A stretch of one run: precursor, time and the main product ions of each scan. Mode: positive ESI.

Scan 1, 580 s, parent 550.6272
mz	RelativeIntensity
550.6294	100.00
97.0740	14.01
547.3883	12.93
492.5474	11.84
85.0628	11.68
121.0658	11.06
223.1559	10.90
280.1130	10.90
505.4226	10.59
137.0885	10.44
127.1174	10.28
508.5430	10.28
336.2476	10.13
281.2186	9.97

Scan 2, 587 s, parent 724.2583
mz	RelativeIntensity
184.0723	100.00
683.2303	83.20
685.2264	61.52
101.0681	45.34
684.2373	44.58
686.2376	19.36
722.6641	18.36
337.2729	17.86
339.2894	9.68
392.2863	9.68
186.0809	8.68
185.0722	8.35
579.5375	8.35
685.3478	8.18

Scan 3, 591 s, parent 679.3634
mz	RelativeIntensity
676.5157	100.00
509.1834	78.81
621.3076	70.07
335.1817	54.44
565.2493	51.86
510.1846	40.14
675.5175	39.77
643.2814	36.62
622.3080	30.66
279.1179	23.79
677.5228	20.81
454.1314	20.26
676.6275	20.26
566.2558	18.77

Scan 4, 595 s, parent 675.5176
mz	RelativeIntensity
675.5193	100.00
184.0720	27.32
321.2429	18.74
377.2659	10.81
672.6260	10.00
335.1768	7.42
509.1880	6.26
536.5187	5.05
292.3071	4.80
223.0538	4.75
118.0839	4.60
185.0775	4.60
565.2485	4.54
673.6315	4.50

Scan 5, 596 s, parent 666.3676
mz	RelativeIntensity
621.3121	100.00
622.3125	37.08
509.1836	32.71
335.1769	21.26
566.2535	17.41
565.2472	16.59
510.1855	14.95
279.1165	13.32
223.0542	11.51
264.2667	11.39
433.1561	9.58
623.3146	9.46
453.1209	7.54
215.1437	6.48

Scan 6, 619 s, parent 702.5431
mz	RelativeIntensity
184.0721	100.00
339.2897	65.19
563.5378	37.30
605.5493	28.71
355.0675	28.52
340.2917	26.20
364.2621	22.85
225.0419	22.64
373.0872	21.18
124.0811	20.34
356.0711	19.92
561.5243	18.87
205.0996	16.77
433.3288	16.14

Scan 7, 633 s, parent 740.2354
mz	RelativeIntensity
184.0728	100.00
603.5352	88.82
699.2053	54.25
701.2043	30.81
700.2110	24.45
683.4960	20.54
185.0764	18.47
186.0815	15.73
86.0946	13.13
95.0828	12.74
263.2334	12.35
737.5759	11.32
267.2627	10.93
695.4420	10.79

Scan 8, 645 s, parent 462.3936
mz	RelativeIntensity
462.3987	100.00
124.0872	78.38
420.3458	73.89
460.3299	64.95
235.2114	59.71
424.3852	58.21
135.0741	55.97
121.0650	53.72
309.2712	52.97
139.1134	52.22
192.1009	52.22
190.1223	47.75
193.0996	47.03
197.1564	45.53

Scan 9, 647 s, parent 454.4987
mz	RelativeIntensity
454.4975	100.00
198.2222	14.18
436.4857	14.18
254.2864	12.40
226.2534	8.73
119.0861	8.33
282.3126	8.04
437.4877	7.84
101.0716	7.34
434.4097	7.14
452.4298	6.95
143.0810	6.74
202.2107	6.65
422.4453	6.35

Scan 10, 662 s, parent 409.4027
mz	RelativeIntensity
265.2538	100.00
184.0739	75.98
409.4044	75.00
121.1012	70.21
97.1037	65.38
242.2835	63.48
86.0957	62.50
201.0520	60.60
139.0323	59.62
158.1509	59.62
243.2848	59.62
138.1243	58.64
251.0474	58.64
227.1176	57.71

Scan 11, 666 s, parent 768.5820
mz	RelativeIntensity
184.0725	100.00
709.5165	19.43
185.0815	13.76
146.9779	12.99
605.5608	10.70
190.1711	9.06
189.1253	8.73
563.5355	8.51
178.1309	8.40
577.5085	8.29
766.6309	8.18
124.0855	7.75
725.5079	7.64
186.0779	7.53

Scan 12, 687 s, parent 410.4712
mz	RelativeIntensity
410.4705	100.00
264.2695	28.69
168.9145	21.92
184.0766	20.00
117.0728	19.27
124.9996	19.03
149.1284	18.55
242.0705	18.55
242.2500	18.55
369.2042	18.31
225.1265	17.59
140.1171	16.38
159.1520	15.91
214.2619	15.91

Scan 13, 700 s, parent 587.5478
mz	RelativeIntensity
587.5470	100.00
585.5308	19.34
585.4496	18.40
585.6259	17.92
109.0981	16.04
473.2317	16.04
185.1307	15.80
571.5525	15.80
177.1558	15.10
233.0934	14.62
262.2557	14.39
308.2850	13.92
227.2039	13.68
253.1868	12.98

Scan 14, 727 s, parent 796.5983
mz	RelativeIntensity
184.0735	100.00
379.2813	43.95
659.5283	31.20
599.4986	21.41
377.2701	15.03
660.5232	15.03
656.5621	13.89
95.0828	12.09
195.0014	11.27
682.0668	11.11
137.1307	10.95
96.0857	10.62
394.3418	10.62
655.5830	10.62

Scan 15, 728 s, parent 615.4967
mz	RelativeIntensity
615.4976	100.00
321.2376	59.57
322.2447	33.50
613.5051	30.25
317.2403	23.33
166.1001	18.70
613.5632	18.48
163.0806	17.55
110.0743	17.32
287.0562	15.93
95.0615	15.71
612.5112	15.71
337.2601	15.48
613.3810	15.48

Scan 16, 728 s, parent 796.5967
mz	RelativeIntensity
184.0727	100.00
599.4984	45.83
379.2852	43.73
655.5503	30.47
177.1138	26.73
659.5201	25.81
380.2961	25.12
261.2281	19.76
660.5283	19.53
794.6154	19.30
48.0091	18.37
765.5724	17.68
599.5335	16.52
95.0809	15.58

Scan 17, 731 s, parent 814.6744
mz	RelativeIntensity
184.0737	100.00
264.2682	36.77
617.6140	28.86
616.6027	27.27
796.6725	25.54
634.6149	20.04
629.5466	16.15
208.0030	11.91
265.2766	11.68
185.0758	10.54
445.3451	9.74
233.0209	9.62
65.9757	8.36
676.6218	8.25

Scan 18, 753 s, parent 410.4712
mz	RelativeIntensity
410.4707	100.00
149.1283	12.66
278.2301	12.29
184.0753	12.10
130.0909	11.92
101.0707	11.73
137.1353	11.73
348.2914	11.73
158.1444	11.18
195.1011	10.99
331.2583	10.99
193.1298	10.80
331.3018	10.61
197.0970	10.43

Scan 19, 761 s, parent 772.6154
mz	RelativeIntensity
184.0724	100.00
164.0088	13.66
124.0854	12.14
495.2762	10.32
445.1259	10.02
120.9609	9.86
702.6096	9.71
575.5366	9.41
337.2691	9.26
105.0705	8.80
195.0038	8.80
259.0495	8.80
699.4360	8.80
632.9535	8.50

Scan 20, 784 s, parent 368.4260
mz	RelativeIntensity
368.4276	100.00
324.3295	25.15
229.1448	22.92
181.1583	12.20
281.1103	12.20
124.0905	12.02
201.1737	12.02
255.1433	12.02
189.1097	11.46
325.3396	11.27
135.1112	10.91
185.0910	10.91
176.1105	10.53
191.8284	9.61

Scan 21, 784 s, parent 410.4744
mz	RelativeIntensity
410.4778	100.00
135.1135	19.76
115.0559	18.80
264.2682	18.31
179.1838	16.15
378.1085	16.15
179.1466	15.19
374.3646	14.94
249.2309	14.70
354.2128	14.70
165.0877	14.45
223.2226	14.22
295.1492	14.22
363.1879	13.98

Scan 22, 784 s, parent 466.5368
mz	RelativeIntensity
466.5384	100.00
254.2836	17.04
164.1007	16.59
277.2177	15.92
97.1098	15.70
135.0095	15.70
464.3593	14.79
133.1015	14.36
138.9553	14.36
180.1510	13.67
242.2045	13.23
211.2061	12.78
341.2545	12.56
448.4140	12.33

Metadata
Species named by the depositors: Pseudomonas aeruginosa group
Instrument: maXis
Setting: pH 5
Material: sputum culture in artificial CF medium
Health: cystic fibrosis
Dataset: WinCF pH Experiments
Keywords: cystic fibrosis
Repository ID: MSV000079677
